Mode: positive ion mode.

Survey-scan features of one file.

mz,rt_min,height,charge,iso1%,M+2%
228.968,1.70,3.9e1,-,-,-
346.126,1.70,2.3e1,-,-,-
113.961,1.71,3.1e1,-,-,-
256.129,1.72,2.7e1,-,-,-
170.082,1.73,4.3e1,-,-,-
117.935,1.73,1.3e1,-,-,-
263.969,1.74,1.4e1,-,-,-
166.059,1.77,6.9e1,-,-,-
124.049,1.77,6.1e1,-,-,-
139.003,1.77,1.6e1,-,-,-
292.129,1.78,2.3e1,-,-,-
127.036,1.78,1.3e1,-,-,-
121.067,1.78,4.1e1,-,-,-
172.065,1.78,1.5e1,-,-,-
645.160,1.79,4.4e1,-,-,-
385.084,1.79,4.2e1,-,-,-
696.080,1.79,3.9e1,-,-,-
313.570,1.80,2.7e1,-,-,-
113.965,1.80,2.6e1,-,-,-
514.125,1.81,6.7e1,-,-,-
186.957,1.83,1.4e1,-,-,-
141.958,1.83,5.0e1,-,-,-
128.951,1.83,3.2e1,-,-,-
275.016,1.86,3.1e1,-,-,-
524.207,1.86,2.1e1,-,-,-
615.153,1.87,3.4e1,-,-,-
217.956,1.87,3.1e1,-,-,-
614.161,1.88,5.5e1,-,-,-
213.982,1.88,4.3e1,-,-,-
666.069,1.88,3.7e1,-,-,-
199.939,1.88,1.4e1,-,-,-
269.160,1.89,6.9e1,-,-,-
189.958,1.89,5.3e1,-,-,-
219.053,1.89,2.8e1,-,-,-
241.154,1.89,5.8e1,-,-,-
152.059,1.89,4.6e1,-,-,-
113.965,1.90,3.8e1,-,-,-
159.029,1.90,3.6e1,-,-,-
157.048,1.90,1.5e1,-,-,-
189.123,1.92,4.4e1,-,-,-
188.055,1.92,2.3e1,-,-,-
205.034,1.93,4.6e1,-,-,-
128.952,1.93,3.5e1,-,-,-
169.014,1.94,5.3e1,-,-,-
114.972,1.94,1.6e1,-,-,-
121.065,1.97,3.1e1,-,-,-
219.136,1.99,4.8e1,-,-,-
241.154,1.99,4.5e1,-,-,-
307.081,1.99,2.7e1,-,-,-
186.956,2.00,1.5e1,-,-,-
116.071,2.03,3.1e1,-,-,-
153.063,2.04,1.5e1,-,-,-
253.113,2.05,1.5e1,-,-,-
137.048,2.05,1.3e1,-,-,-
186.077,2.06,2.3e1,-,-,-
229.151,2.08,4.9e1,-,-,-
143.957,2.11,1.2e1,-,-,-
348.075,2.12,1.5e1,-,-,-
307.080,2.14,1.9e1,-,-,-
112.958,2.15,1.7e1,-,-,-
203.138,2.16,3.5e1,-,-,-
123.046,2.16,1.9e1,-,-,-
384.013,2.16,1.9e1,-,-,-
114.071,2.16,1.3e1,-,-,-
145.052,2.17,1.4e1,-,-,-
261.145,2.18,6.8e1,-,-,-
186.959,2.19,2.5e1,-,-,-
117.930,2.23,1.2e1,-,-,-
128.953,2.26,4.7e1,-,-,-
160.081,2.27,2.5e1,-,-,-
130.968,2.29,5.1e1,-,-,-
253.122,2.29,1.7e1,-,-,-
538.124,2.30,4.4e1,-,-,-
189.123,2.31,5.1e1,-,-,-
117.936,2.31,1.4e1,-,-,-
141.959,2.32,6.2e1,-,-,-
145.930,2.33,2.1e1,-,-,-
179.050,2.34,2.4e1,-,-,-
286.148,2.34,2.2e1,-,-,-
374.105,2.35,2.8e1,-,-,-
215.140,2.36,2.1e1,-,-,-
217.158,2.38,5.2e1,-,-,-
113.965,2.39,6.1e1,-,-,-
111.019,2.40,1.8e1,-,-,-
535.119,2.41,1.7e1,-,-,-
159.963,2.41,1.4e1,-,-,-
186.958,2.43,2.7e1,-,-,-
121.084,2.43,2.3e1,-,-,-
114.970,2.43,1.7e1,-,-,-
151.041,2.44,1.3e1,-,-,-
157.995,2.44,1.4e1,-,-,-
166.086,2.45,1.4e1,-,-,-
115.970,2.47,1.4e1,-,-,-
130.967,2.48,6.3e1,-,-,-
112.962,2.48,1.6e1,-,-,-
434.142,2.49,1.6e1,-,-,-
116.073,2.50,2.4e1,-,-,-
112.015,2.50,1.2e1,-,-,-
247.962,2.51,5.5e1,-,-,-
279.106,2.52,2.2e1,-,-,-
180.082,2.53,1.4e1,-,-,-
149.058,2.55,5.2e1,-,-,-
103.055,2.55,4.3e1,-,-,-
186.957,2.56,2.7e1,-,-,-
219.132,2.57,1.9e1,-,-,-
137.061,2.58,5.6e1,-,-,-
188.036,2.58,1.9e1,-,-,-
145.930,2.60,1.4e1,-,-,-
434.165,2.60,5.3e1,-,-,-
111.018,2.60,1.8e1,-,-,-
368.098,2.61,5.8e1,-,-,-
384.118,2.64,6.0e1,-,-,-
369.999,2.65,6.2e1,-,-,-
157.134,2.65,1.5e1,-,-,-
186.958,2.66,3.2e1,-,-,-
261.043,2.66,3.2e1,-,-,-
123.038,2.66,1.4e1,-,-,-
355.096,2.66,1.9e1,-,-,-
165.052,2.67,4.2e1,-,-,-
195.121,2.67,2.1e1,-,-,-
282.156,2.67,1.8e1,-,-,-
308.093,2.71,7.0e1,-,-,-
202.107,2.71,6.6e1,-,-,-
492.140,2.71,3.2e1,-,-,-
319.038,2.71,2.8e1,-,-,-
115.967,2.71,1.2e1,-,-,-
258.078,2.71,1.4e1,-,-,-
114.972,2.72,2.1e1,-,-,-
173.126,2.72,2.1e1,-,-,-
145.939,2.72,1.9e1,-,-,-
279.130,2.73,3.3e1,-,-,-
130.967,2.76,6.3e1,-,-,-
141.959,2.77,4.5e1,-,-,-
111.023,2.77,2.1e1,-,-,-
159.030,2.78,5.5e1,-,-,-
254.087,2.78,3.5e1,-,-,-
185.130,2.78,1.7e1,-,-,-
274.174,2.78,1.3e1,-,-,-
130.964,2.84,6.0e1,-,-,-
145.925,2.87,1.3e1,-,-,-
112.013,2.88,1.4e1,-,-,-
100.508,2.89,1.5e1,-,-,-
235.140,2.90,2.6e1,-,-,-
115.969,2.92,1.4e1,-,-,-
328.199,2.93,3.2e1,-,-,-
186.955,2.93,3.2e1,-,-,-
261.154,2.93,1.4e1,-,-,-
135.105,2.94,2.9e1,-,-,-
318.161,2.94,1.4e1,-,-,-
145.936,2.97,1.5e1,-,-,-
115.965,2.98,1.7e1,-,-,-
114.973,2.99,1.6e1,-,-,-
128.949,3.01,4.2e1,-,-,-
186.957,3.03,3.2e1,-,-,-
111.019,3.03,2.9e1,-,-,-
239.156,3.03,1.5e1,-,-,-
143.959,3.03,1.3e1,-,-,-
141.960,3.04,5.0e1,-,-,-
239.149,3.04,1.3e1,-,-,-
145.934,3.04,1.3e1,-,-,-
111.983,3.04,1.4e1,-,-,-
700.144,3.07,2.3e1,-,-,-
886.206,3.08,1.3e1,-,-,-
169.985,3.09,1.8e1,-,-,-
434.169,3.09,1.7e1,-,-,-
229.150,3.10,5.5e1,-,-,-
111.021,3.12,2.6e1,-,-,-
112.955,3.12,1.6e1,-,-,-
111.985,3.15,1.4e1,-,-,-
114.974,3.15,1.4e1,-,-,-
113.965,3.16,6.9e1,-,-,-
700.157,3.16,2.6e1,-,-,-
186.955,3.18,3.3e1,-,-,-
206.104,3.19,5.4e1,-,-,-
146.059,3.20,5.2e1,-,-,-
192.064,3.20,3.0e1,-,-,-
112.015,3.21,1.4e1,-,-,-
483.045,3.22,5.4e1,-,-,-
420.144,3.22,4.2e1,-,-,-
406.137,3.23,6.9e1,-,-,-
295.167,3.23,3.2e1,-,-,-
145.928,3.23,1.6e1,-,-,-
158.003,3.24,1.5e1,-,-,-
114.971,3.25,1.5e1,-,-,-
743.214,3.28,2.0e1,-,-,-
342.198,3.28,1.3e1,-,-,-
130.967,3.29,6.1e1,-,-,-
100.507,3.29,1.3e1,-,-,-
374.231,3.30,2.2e1,-,-,-
145.933,3.30,1.4e1,-,-,-
171.067,3.31,2.3e1,-,-,-
115.963,3.31,1.4e1,-,-,-
114.973,3.31,1.2e1,-,-,-
186.956,3.33,3.6e1,-,-,-
111.987,3.35,1.6e1,-,-,-
157.999,3.35,1.3e1,-,-,-
163.094,3.37,1.6e1,-,-,-
581.137,3.38,2.2e1,-,-,-
141.959,3.39,4.6e1,-,-,-
743.198,3.39,1.9e1,-,-,-
599.156,3.40,4.6e1,-,-,-
128.950,3.41,5.1e1,-,-,-
568.114,3.41,1.8e1,-,-,-
341.135,3.42,2.7e1,-,-,-
112.018,3.44,1.9e1,-,-,-
128.952,3.46,5.3e1,-,-,-
111.019,3.46,3.0e1,-,-,-
112.956,3.46,1.3e1,-,-,-
693.083,3.47,5.0e1,-,-,-
279.135,3.48,3.7e1,-,-,-
757.190,3.48,1.2e1,-,-,-
159.965,3.50,1.2e1,-,-,-
158.008,3.53,1.3e1,-,-,-
117.092,3.55,2.9e1,-,-,-
279.139,3.57,5.1e1,-,-,-
457.114,3.57,2.5e1,-,-,-
110.017,3.58,1.3e1,-,-,-
635.068,3.60,4.8e1,-,-,-
1742.430,3.61,3.8e1,-,-,-
611.129,3.62,2.4e1,-,-,-
130.158,3.63,2.2e1,-,-,-
114.972,3.64,1.3e1,-,-,-
727.200,3.64,4.7e1,-,-,-
159.966,3.65,1.2e1,-,-,-
177.054,3.66,6.6e1,-,-,-
141.960,3.67,4.7e1,-,-,-
457.105,3.67,1.8e1,-,-,-
293.112,3.68,3.3e1,-,-,-
401.164,3.70,6.5e1,-,-,-
130.967,3.70,5.8e1,-,-,-
743.207,3.71,4.2e1,-,-,-
243.050,3.71,4.1e1,-,-,-
437.201,3.72,5.0e1,-,-,-
145.929,3.72,1.5e1,-,-,-
128.951,3.74,5.3e1,-,-,-
668.343,3.74,1.3e1,-,-,-
727.210,3.75,2.6e1,-,-,-
420.249,3.75,1.5e1,-,-,-
186.958,3.77,4.1e1,-,-,-
743.188,3.77,4.1e1,-,-,-
433.122,3.77,2.2e1,-,-,-
675.084,3.80,1.9e1,-,-,-
159.107,3.80,1.8e1,-,-,-
1218.204,3.80,1.3e1,-,-,-
1162.286,3.81,6.9e1,-,-,-
1214.195,3.81,4.8e1,-,-,-
604.136,3.81,2.1e1,-,-,-
580.368,3.81,1.5e1,-,-,-
461.104,3.81,1.8e1,-,-,-
431.250,3.84,1.8e1,-,-,-
1214.215,3.85,5.9e1,1,98,60
318.041,3.85,3.2e1,-,-,-
635.081,3.86,7.0e1,-,-,-
607.607,3.86,5.6e1,-,-,-
585.165,3.86,3.3e1,-,-,-
1795.343,3.86,1.8e1,-,-,-
581.723,3.86,1.5e1,-,-,-
1742.453,3.86,3.7e1,-,-,-
339.042,3.86,1.3e1,-,-,-
422.155,3.87,6.7e1,-,-,-
1199.228,3.87,6.2e1,-,-,-
618.069,3.88,3.2e1,-,-,-
593.121,3.88,2.5e1,-,-,-
330.548,3.88,2.4e1,-,-,-
548.147,3.89,5.3e1,-,-,-
592.104,3.89,4.7e1,-,-,-
619.075,3.89,4.4e1,-,-,-
385.121,3.91,3.4e1,-,-,-
625.174,3.91,2.8e1,-,-,-
1197.283,3.91,1.4e1,-,-,-
1276.244,3.92,5.5e1,-,-,-
662.064,3.92,2.9e1,-,-,-
447.099,3.92,2.8e1,-,-,-
227.167,3.92,1.6e1,-,-,-
667.087,3.93,5.5e1,-,-,-
545.029,3.93,4.0e1,-,-,-
1273.222,3.93,1.6e1,-,-,-
627.149,3.94,5.3e1,1,34,-
649.115,3.94,3.0e1,-,-,-
115.967,3.94,1.7e1,-,-,-
145.934,3.95,1.3e1,-,-,-
787.206,3.96,2.6e1,-,-,-
130.969,3.97,5.6e1,-,-,-
186.961,3.97,3.4e1,-,-,-
728.208,3.97,1.7e1,-,-,-
169.981,3.99,2.1e1,-,-,-
598.154,3.99,1.3e1,-,-,-
100.509,4.00,1.3e1,-,-,-
263.141,4.01,1.8e1,-,-,-
186.956,4.02,3.5e1,-,-,-
145.927,4.02,1.4e1,-,-,-
653.315,4.02,6.3e1,-,-,-
128.952,4.02,5.5e1,-,-,-
209.148,4.02,4.9e1,-,-,-
357.110,4.02,4.0e1,-,-,-
112.958,4.02,1.7e1,-,-,-
110.021,4.02,1.5e1,-,-,-
155.070,4.03,2.1e1,-,-,-
114.976,4.03,1.8e1,-,-,-
660.809,4.03,1.5e1,-,-,-
548.137,4.05,3.7e1,-,-,-
603.108,4.07,1.9e1,-,-,-
304.161,4.08,3.3e1,-,-,-
787.224,4.08,7.0e1,-,-,-
732.050,4.08,5.4e1,-,-,-
840.080,4.11,3.3e1,-,-,-
447.097,4.12,3.6e1,-,-,-
591.597,4.15,3.8e1,-,-,-
664.075,4.16,6.6e1,1,51,-
1151.284,4.16,6.4e1,-,-,-
1693.431,4.16,6.4e1,1,85,-
566.676,4.16,5.3e1,-,-,-
1153.282,4.16,2.2e1,-,-,-
593.111,4.17,4.7e1,-,-,-
111.985,4.20,2.0e1,-,-,-
597.165,4.21,4.3e1,-,-,-
757.220,4.23,5.1e1,-,-,-
114.968,4.23,1.5e1,-,-,-
177.061,4.23,1.2e1,-,-,-
115.964,4.23,1.2e1,-,-,-
113.965,4.24,6.4e1,-,-,-
610.244,4.27,2.5e1,-,-,-
1837.379,4.28,3.5e1,-,-,-
599.794,4.28,2.5e1,-,-,-
1783.484,4.29,3.8e1,-,-,-
529.038,4.29,3.3e1,-,-,-
690.086,4.29,2.0e1,-,-,-
946.154,4.29,1.8e1,-,-,-
945.159,4.29,1.6e1,-,-,-
1212.320,4.30,4.2e1,-,-,-
653.077,4.30,2.5e1,-,-,-
647.088,4.30,2.1e1,-,-,-
633.122,4.30,5.1e1,-,-,-
552.313,4.30,4.4e1,-,-,-
597.938,4.30,3.5e1,-,-,-
594.170,4.31,3.4e1,-,-,-
581.161,4.31,1.5e1,-,-,-
623.139,4.32,1.3e1,-,-,-
182.979,4.33,1.2e1,-,-,-
112.016,4.34,2.1e1,-,-,-
449.098,4.35,1.4e1,-,-,-
141.960,4.36,4.4e1,-,-,-
112.959,4.36,1.4e1,-,-,-
536.230,4.39,5.4e1,-,-,-
105.034,4.39,4.1e1,-,-,-
771.211,4.40,3.9e1,-,-,-
143.107,4.41,2.3e1,-,-,-
1435.285,4.41,1.8e1,-,-,-
421.075,4.41,1.7e1,-,-,-
1411.380,4.41,7.2e1,-,-,-
623.130,4.41,3.0e1,-,-,-
373.248,4.41,2.9e1,-,-,-
790.985,4.41,1.8e1,-,-,-
841.126,4.42,5.3e1,-,-,-
219.101,4.42,4.0e1,-,-,-
1464.279,4.42,3.4e1,1,100,-
819.191,4.43,7.0e1,-,-,-
802.196,4.43,2.1e1,1,80,-
128.954,4.44,3.9e1,-,-,-
593.155,4.47,3.6e1,-,-,-
155.033,4.47,1.7e1,-,-,-
537.230,4.47,1.5e1,-,-,-
496.222,4.48,2.8e1,-,-,-
611.159,4.49,4.6e1,-,-,-
141.955,4.49,3.6e1,-,-,-
736.737,4.49,3.2e1,-,-,-
536.224,4.51,2.9e1,-,-,-
130.970,4.52,6.7e1,-,-,-
801.217,4.52,5.6e1,-,-,-
654.134,4.52,3.8e1,-,-,-
682.138,4.54,4.4e1,-,-,-
627.174,4.54,2.3e1,-,-,-
112.018,4.55,2.4e1,-,-,-
757.196,4.57,4.7e1,-,-,-
435.126,4.57,2.4e1,-,-,-
112.015,4.57,1.7e1,-,-,-
597.169,4.57,1.3e1,-,-,-
609.180,4.57,5.4e1,-,-,-
496.225,4.57,2.8e1,-,-,-
112.959,4.58,1.5e1,-,-,-
128.951,4.59,5.9e1,-,-,-
171.998,4.60,1.6e1,-,-,-
356.218,4.62,3.8e1,-,-,-
114.970,4.62,1.8e1,-,-,-
182.969,4.62,1.6e1,-,-,-
141.962,4.63,4.2e1,-,-,-
767.162,4.63,2.2e1,-,-,-
345.157,4.64,1.7e1,-,-,-
111.019,4.65,4.1e1,-,-,-
543.178,4.66,7.4e1,-,-,-
468.238,4.66,5.9e1,-,-,-
575.126,4.66,1.2e1,-,-,-
145.930,4.68,1.4e1,-,-,-
111.982,4.68,2.4e1,-,-,-
545.204,4.69,2.5e1,-,-,-
165.055,4.69,2.0e1,-,-,-
169.975,4.69,1.2e1,-,-,-
100.508,4.70,1.5e1,-,-,-
589.181,4.71,1.2e1,-,-,-
736.395,4.72,1.2e1,-,-,-
